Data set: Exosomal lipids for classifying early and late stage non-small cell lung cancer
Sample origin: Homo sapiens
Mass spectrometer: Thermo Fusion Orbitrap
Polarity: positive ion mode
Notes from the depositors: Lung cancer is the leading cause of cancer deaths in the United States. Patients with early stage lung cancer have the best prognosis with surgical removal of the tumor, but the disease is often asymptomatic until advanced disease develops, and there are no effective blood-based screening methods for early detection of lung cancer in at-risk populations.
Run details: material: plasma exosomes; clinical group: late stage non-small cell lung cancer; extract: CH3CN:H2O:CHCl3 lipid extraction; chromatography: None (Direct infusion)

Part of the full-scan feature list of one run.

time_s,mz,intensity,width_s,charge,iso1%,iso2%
63,206.105,5.3e2,53,-,-,-
63,219.080,5.2e2,53,-,-,-
63,1215.730,5.0e2,35,-,-,-
63,201.644,2.9e2,53,-,-,-
69,203.081,9.0e4,23,-,-,-
75,203.085,1.4e5,29,-,-,-
75,205.092,1.9e3,59,-,-,-
75,202.073,1.1e3,23,-,-,-
75,202.074,7.3e2,53,-,-,-
75,202.072,3.5e2,53,-,-,-
81,1215.574,1.2e3,29,-,-,-
81,205.097,1.1e3,59,-,-,-
81,1215.563,1.0e3,29,-,-,-
81,202.081,9.8e2,59,-,-,-
81,1587.709,5.4e2,29,-,-,-
81,200.062,5.1e2,47,-,-,-
81,203.078,4.6e2,53,-,-,-
81,218.073,4.0e2,53,-,-,-
81,216.076,2.8e2,41,-,-,-
87,189.070,3.3e3,59,-,-,-
87,201.065,3.0e2,47,-,-,-
87,187.210,2.3e2,41,-,-,-
93,200.062,1.2e3,53,-,-,-
93,214.065,1.1e3,59,-,-,-
93,206.109,5.5e2,53,-,-,-
93,199.054,2.8e2,41,-,-,-
99,1215.171,1.5e3,23,-,-,-
104,204.093,7.2e3,53,-,-,-
104,215.073,1.5e3,59,-,-,-
104,1215.377,1.3e3,29,-,-,-
104,190.065,7.9e2,59,-,-,-
104,205.088,4.4e2,53,-,-,-
122,722.505,1.9e6,27,1,41,-
122,766.531,1.4e6,27,1,41,-
122,384.217,1.0e6,17,1,23,-
122,810.557,7.5e5,22,1,42,-
122,594.494,6.0e5,17,-,-,-
122,660.317,5.5e5,22,1,42,-
122,348.181,5.4e5,22,-,-,-
122,678.327,5.3e5,22,-,-,-
122,550.468,4.4e5,22,-,-,-
122,732.374,4.4e5,22,1,44,-
122,458.322,4.2e5,17,-,-,-
122,638.520,3.8e5,22,-,-,-
122,436.309,3.7e5,22,-,-,-
122,594.161,3.4e5,17,-,-,-
122,854.584,3.3e5,22,-,-,-
122,480.335,2.9e5,17,-,-,-
122,414.321,2.9e5,33,-,-,-
122,414.296,2.5e5,27,-,-,-
122,449.360,2.4e5,22,-,-,-
127,353.136,3.0e6,22,1,19,-
127,678.479,2.1e6,27,1,37,-
127,634.453,2.1e6,27,1,36,5
127,590.426,1.9e6,27,1,32,-
127,546.400,1.6e6,27,1,31,-
127,502.374,1.2e6,27,1,29,-
127,279.093,1.1e6,167,1,14,-
127,402.227,1.1e6,22,1,23,-
127,665.272,9.4e5,22,1,42,-
127,458.348,8.0e5,27,1,24,-
127,683.283,5.2e5,22,1,37,-
127,182.190,4.7e5,22,-,-,-
127,371.146,3.9e5,27,1,21,-
127,214.253,3.4e5,22,-,-,-
127,427.378,2.9e5,22,-,-,-
127,714.364,2.8e5,22,1,46,-
127,444.405,2.7e5,27,-,-,-
127,369.110,2.3e5,27,-,-,-
127,391.284,2.1e5,70,-,-,-
127,371.316,1.7e5,44,-,-,-
127,420.194,1.5e5,27,-,-,-
127,419.316,1.5e5,76,-,-,-
127,556.442,1.4e5,232,-,-,-
127,413.266,1.3e5,27,-,-,-
127,906.259,1.3e5,22,-,-,-
127,980.278,1.2e5,22,-,-,-
127,832.241,1.2e5,60,-,-,-
127,604.442,1.2e5,27,-,-,-
127,736.521,1.1e5,22,-,-,-
127,609.246,1.0e5,22,-,-,-
127,424.363,1.0e5,227,-,-,-
127,441.298,9.6e4,33,-,-,-
127,469.329,7.6e4,81,-,-,-
127,496.421,7.3e4,227,-,-,-
133,810.601,9.7e5,33,-,-,-
133,647.459,9.5e5,157,1,39,8
133,548.504,4.4e5,32,1,45,-
133,902.817,3.2e5,38,-,-,-
133,371.101,2.4e5,226,-,-,-
133,468.390,1.7e5,232,-,-,-
133,554.463,1.6e5,232,-,-,-
133,644.494,1.1e5,232,-,-,-
133,553.459,8.0e4,27,-,-,-
133,759.221,7.6e4,183,-,-,-
133,516.209,7.0e4,178,-,-,-
133,628.500,6.6e4,151,-,-,-
133,732.547,6.6e4,48,-,-,-
138,202.078,2.9e6,237,-,-,-
138,203.086,8.9e5,237,-,-,-
138,193.143,3.8e5,226,-,-,-
138,685.415,1.7e5,172,1,51,-
138,512.416,1.3e5,232,-,-,-
138,537.165,1.2e5,226,-,-,-
138,468.441,9.7e4,226,-,-,-
138,538.162,8.1e4,205,-,-,-
138,569.433,7.7e4,22,-,-,-
138,352.160,7.6e4,221,-,-,-
138,483.408,6.6e4,151,-,-,-
138,641.314,6.4e4,75,-,-,-
138,384.223,6.2e4,102,-,-,-
138,452.395,6.1e4,124,-,-,-
138,638.572,5.6e4,22,-,-,-
144,266.173,1.4e5,226,-,-,-
144,727.406,8.7e4,98,-,-,-
144,503.325,6.5e4,151,-,-,-
144,359.204,6.3e4,75,-,-,-
149,641.591,1.9e5,226,-,-,-
149,199.169,1.4e5,226,-,-,-
149,476.199,5.5e4,27,-,-,-
154,896.770,6.4e4,102,-,-,-
154,282.204,6.3e4,167,-,-,-
160,418.244,2.4e5,226,-,-,-
160,684.203,1.3e5,226,-,-,-
160,409.312,1.3e5,226,-,-,-
160,836.616,1.2e5,226,-,-,-
160,904.830,1.1e5,97,-,-,-
160,273.189,8.5e4,226,-,-,-
160,774.594,7.2e4,70,-,-,-
160,217.180,7.1e4,124,-,-,-
160,669.629,5.6e4,54,-,-,-
160,198.185,5.6e4,75,-,-,-
160,358.308,5.3e4,43,-,-,-
165,360.324,2.2e6,232,1,23,-
165,810.601,1.1e6,27,-,-,-
165,669.622,2.5e5,226,-,-,-
165,696.650,2.2e5,226,-,-,-
165,553.390,1.6e5,226,-,-,-
165,786.592,1.3e5,226,-,-,-
165,210.170,1.0e5,226,-,-,-
165,215.125,9.7e4,226,-,-,-
165,551.632,8.8e4,226,-,-,-
165,815.698,8.8e4,48,-,-,-
165,338.238,8.1e4,215,-,-,-
165,336.251,7.7e4,205,-,-,-
165,1316.206,7.2e4,86,-,-,-
165,245.194,4.7e4,32,-,-,-
170,902.817,3.3e5,86,-,-,-
170,203.184,1.9e5,226,-,-,-
170,781.555,1.5e5,226,-,-,-
170,1215.736,8.6e4,38,-,-,-
170,310.238,5.8e4,59,-,-,-
176,408.308,5.1e5,232,-,-,-
176,444.368,1.6e5,226,-,-,-
176,1008.908,9.6e4,205,-,-,-
176,250.178,9.4e4,226,-,-,-
176,252.159,8.4e4,194,-,-,-
176,235.206,7.4e4,210,-,-,-
176,692.480,6.1e4,54,-,-,-
176,488.343,6.0e4,65,-,-,-
176,877.726,5.9e4,48,-,-,-
176,747.566,5.8e4,81,-,-,-
181,812.608,1.4e5,226,-,-,-
181,745.643,8.7e4,221,-,-,-
181,712.551,8.6e4,210,-,-,-
181,1000.788,7.7e4,92,-,-,-
181,304.248,6.3e4,135,-,-,-
181,834.754,6.3e4,43,-,-,-
181,554.393,5.6e4,48,-,-,-
187,497.343,1.5e5,226,-,-,-
187,447.117,6.0e4,81,-,-,-
187,638.572,5.4e4,38,-,-,-
192,1215.746,1.2e5,32,-,-,-
192,895.715,9.3e4,194,-,-,-
192,732.552,8.3e4,145,-,-,-
192,897.731,7.9e4,194,-,-,-
192,687.442,6.3e4,92,-,-,-
197,808.585,4.5e5,157,-,-,-
197,173.449,1.7e5,70,-,-,-
197,571.461,1.1e5,221,-,-,-
197,525.375,6.5e4,70,-,-,-
197,258.170,6.3e4,86,-,-,-
197,251.164,6.2e4,59,-,-,-
197,265.180,5.5e4,97,-,-,-
197,191.107,5.0e4,75,-,-,-
203,761.588,1.0e6,173,-,-,-
203,572.452,1.4e5,226,-,-,-
203,259.190,1.2e5,226,-,-,-
203,261.185,1.2e5,226,-,-,-
203,769.594,7.3e4,129,-,-,-
203,267.159,5.6e4,43,-,-,-
208,308.134,1.3e5,226,-,-,-
208,355.070,1.1e5,226,-,-,-
208,242.284,5.5e4,75,-,-,-
214,377.301,8.4e4,205,-,-,-
214,618.349,6.7e4,161,-,-,-
214,512.504,6.3e4,113,-,-,-
214,534.348,5.6e4,43,-,-,-
219,424.282,2.9e5,226,-,-,-
219,697.611,9.2e4,205,-,-,-
219,518.354,8.8e4,210,-,-,-
219,532.369,6.9e4,194,-,-,-
224,445.120,3.1e5,226,-,-,-
224,711.548,1.7e5,221,-,-,-
224,1009.912,8.3e4,210,-,-,-
224,667.607,7.7e4,188,-,-,-
224,692.406,7.4e4,92,-,-,-
230,697.658,1.4e5,226,-,-,-
230,649.466,7.7e4,65,-,-,-
230,1022.770,7.6e4,135,-,-,-
230,879.820,6.8e4,135,-,-,-
235,702.413,1.2e5,210,-,-,-
240,696.607,1.6e5,221,-,-,-
240,880.745,9.4e4,226,-,-,-
240,686.418,6.9e4,54,-,-,-
240,774.594,6.6e4,70,-,-,-
240,759.587,5.3e4,54,-,-,-
240,685.203,5.2e4,38,-,-,-
251,687.548,5.0e5,226,-,-,-
251,710.629,6.1e4,65,-,-,-
251,896.719,5.6e4,124,-,-,-
251,432.238,5.3e4,32,-,-,-
257,904.829,1.0e5,151,-,-,-
257,727.908,6.4e4,38,-,-,-
262,358.241,1.2e5,226,-,-,-
262,217.107,5.6e4,97,-,-,-
267,337.235,4.5e5,226,-,-,-
267,850.786,2.4e5,188,-,-,-
267,775.595,1.4e5,226,-,-,-
267,401.217,1.2e5,226,-,-,-
267,641.606,1.1e5,226,-,-,-
267,896.770,9.0e4,54,-,-,-
267,732.610,9.0e4,215,-,-,-
267,641.314,7.2e4,75,-,-,-
267,926.817,6.3e4,86,-,-,-
267,554.393,5.5e4,27,-,-,-
273,685.436,5.9e5,226,-,-,-
273,584.473,1.4e5,113,-,-,-
273,703.540,1.0e5,221,-,-,-
273,815.699,1.0e5,65,-,-,-
273,476.395,8.0e4,27,-,-,-
273,1017.968,5.9e4,70,-,-,-
273,739.650,5.3e4,48,-,-,-
278,548.504,3.5e5,86,1,45,-
278,599.444,8.5e4,70,-,-,-
278,652.499,8.3e4,75,-,-,-
278,747.566,7.5e4,81,-,-,-
278,228.232,6.7e4,167,-,-,-
278,708.417,6.6e4,172,-,-,-
284,672.577,4.5e5,226,-,-,-
284,688.551,2.7e5,221,-,-,-
284,673.589,2.6e5,226,-,-,-
284,583.470,1.6e5,86,-,-,-
284,881.757,1.3e5,226,-,-,-
284,689.563,1.0e5,210,1,60,-
284,732.554,9.8e4,113,-,-,-
284,564.447,9.1e4,75,-,-,-
284,425.286,8.5e4,178,-,-,-
284,217.180,5.6e4,43,-,-,-
289,376.298,3.3e5,226,-,-,-
289,301.329,8.4e4,210,-,-,-
289,236.113,6.3e4,118,-,-,-
294,386.326,1.3e5,226,-,-,-
294,240.152,7.2e4,145,-,-,-
300,818.955,9.8e4,172,-,-,-
300,1215.869,8.1e4,27,-,-,-
305,536.165,3.1e5,226,-,-,-
305,463.146,1.7e5,226,-,-,-
305,758.222,1.5e5,232,-,-,-
305,673.581,1.1e5,226,-,-,-
305,508.312,8.9e4,221,-,-,-
305,637.362,8.2e4,226,-,-,-
305,198.185,6.8e4,38,-,-,-
310,810.601,1.1e6,145,-,-,-
310,760.576,4.4e5,226,-,-,-
310,701.410,2.4e5,226,-,-,-
310,790.589,9.2e4,226,-,-,-
310,316.285,5.9e4,92,-,-,-
316,203.081,4.7e5,231,-,-,-
316,696.577,1.3e5,226,-,-,-
321,674.593,1.4e5,226,-,-,-
321,366.373,1.1e5,226,-,-,-
321,682.640,7.1e4,54,-,-,-
327,760.585,2.6e6,226,1,47,10
327,753.613,2.2e6,226,1,45,9
327,786.601,2.2e6,226,1,45,12
327,782.569,2.2e6,226,1,42,10
327,810.601,1.3e6,27,1,52,18
327,784.585,1.1e6,226,-,-,-
327,344.228,1.1e6,226,1,14,-
327,664.457,8.7e5,226,-,-,-
327,300.202,8.6e5,226,1,11,-
327,642.618,8.5e5,231,-,-,-
327,529.462,7.8e5,86,-,-,-
327,496.340,5.8e5,232,-,-,-
327,332.279,5.6e5,226,1,19,-
327,806.570,5.4e5,226,1,45,-
327,877.805,5.4e5,226,-,-,-
327,808.585,5.4e5,87,1,52,-
327,813.684,5.0e5,232,-,-,-
327,256.175,4.6e5,226,-,-,-
327,902.817,4.3e5,108,-,-,-
327,300.326,4.1e5,226,-,-,-
327,529.399,4.0e5,226,1,29,-
327,682.487,3.8e5,226,-,-,-
327,704.578,3.4e5,232,-,-,-
327,560.328,2.9e5,86,-,-,-
327,677.685,2.9e5,226,-,-,-
327,780.551,2.9e5,226,-,-,-
327,516.302,2.6e5,86,-,-,-
327,482.405,2.4e5,232,-,-,-
327,389.257,2.4e5,226,-,-,-
327,270.315,2.3e5,226,-,-,-
327,372.274,2.3e5,226,-,-,-
327,578.514,2.2e5,91,-,-,-
327,652.412,2.2e5,221,-,-,-
327,794.606,2.1e5,226,1,56,-
327,332.316,2.1e5,81,-,-,-
327,636.359,2.1e5,226,-,-,-
327,898.786,2.1e5,226,1,67,-
327,666.603,1.8e5,226,-,-,-
327,340.357,1.6e5,226,-,-,-
327,746.563,1.6e5,226,-,-,-
327,879.741,1.6e5,226,-,-,-
327,334.222,1.4e5,226,-,-,-
327,785.653,1.4e5,226,-,-,-
327,388.394,1.4e5,226,-,-,-
327,598.489,1.3e5,232,-,-,-
327,510.436,1.3e5,232,-,-,-
327,610.184,1.2e5,226,-,-,-
327,302.269,1.2e5,108,-,-,-
327,1325.266,1.2e5,97,-,-,-
327,612.556,1.2e5,226,-,-,-
327,772.585,1.2e5,215,-,-,-
327,386.238,1.2e5,91,-,-,-
327,615.487,1.1e5,221,-,-,-
327,1000.788,1.1e5,102,-,-,-
327,714.588,1.1e5,226,-,-,-
327,846.755,1.1e5,226,-,-,-
327,562.343,1.1e5,91,-,-,-
327,600.483,1.1e5,226,-,-,-
327,713.422,1.0e5,210,-,-,-
327,410.472,1.0e5,210,-,-,-
327,696.438,9.4e4,210,-,-,-
327,441.210,9.2e4,226,-,-,-
327,466.410,9.2e4,232,-,-,-
327,564.499,9.1e4,75,-,-,-
327,788.672,8.9e4,215,-,-,-
327,402.270,8.5e4,188,-,-,-
327,576.395,8.4e4,199,-,-,-
327,527.301,8.0e4,199,-,-,-
327,446.296,7.9e4,215,-,-,-
327,296.295,7.8e4,210,-,-,-
327,463.150,7.0e4,167,-,-,-
327,592.390,6.2e4,113,-,-,-
332,315.253,1.1e6,226,1,21,-
332,671.574,8.7e5,226,-,-,-
332,531.408,3.6e5,226,1,34,-
332,355.368,3.0e5,226,-,-,-
332,686.439,2.9e5,226,-,-,-
332,526.431,2.9e5,226,1,30,-
332,848.770,2.7e5,226,1,64,-
332,695.574,2.4e5,226,-,-,-
332,330.227,2.3e5,226,-,-,-
332,430.244,2.2e5,226,-,-,-
332,731.606,2.0e5,226,-,-,-
332,550.629,2.0e5,226,-,-,-
332,734.570,1.8e5,226,1,47,-
332,674.672,1.8e5,226,-,-,-
332,400.379,1.8e5,226,-,-,-
332,344.226,1.7e5,226,-,-,-
332,834.601,1.7e5,226,1,57,-
332,642.515,1.6e5,231,-,-,-
332,374.326,1.6e5,226,-,-,-
332,272.258,1.6e5,91,-,-,-
332,522.355,1.6e5,226,-,-,-
332,647.574,1.6e5,226,-,-,-
332,416.373,1.5e5,226,-,-,-
332,447.347,1.4e5,232,-,-,-
332,804.551,1.2e5,221,-,-,-
332,686.541,1.2e5,226,-,-,-
332,328.357,1.2e5,221,-,-,-
332,299.162,1.1e5,221,-,-,-
332,391.230,1.1e5,226,-,-,-
332,986.926,1.0e5,215,-,-,-
332,530.332,9.9e4,226,-,-,-
332,608.473,9.9e4,75,-,-,-
332,606.406,9.1e4,210,-,-,-
332,548.364,8.9e4,226,-,-,-
332,756.554,8.4e4,237,-,-,-
332,640.490,8.2e4,215,-,-,-
332,746.606,8.1e4,210,-,-,-
332,372.259,6.7e4,151,-,-,-
337,758.569,5.4e6,232,1,45,-
337,369.352,2.1e6,232,1,29,-
337,402.358,1.9e6,226,1,21,-
337,432.280,1.5e6,221,1,18,-
337,430.389,1.4e6,232,1,25,-
337,239.149,6.9e5,226,-,-,-
337,272.186,6.5e5,226,-,-,-
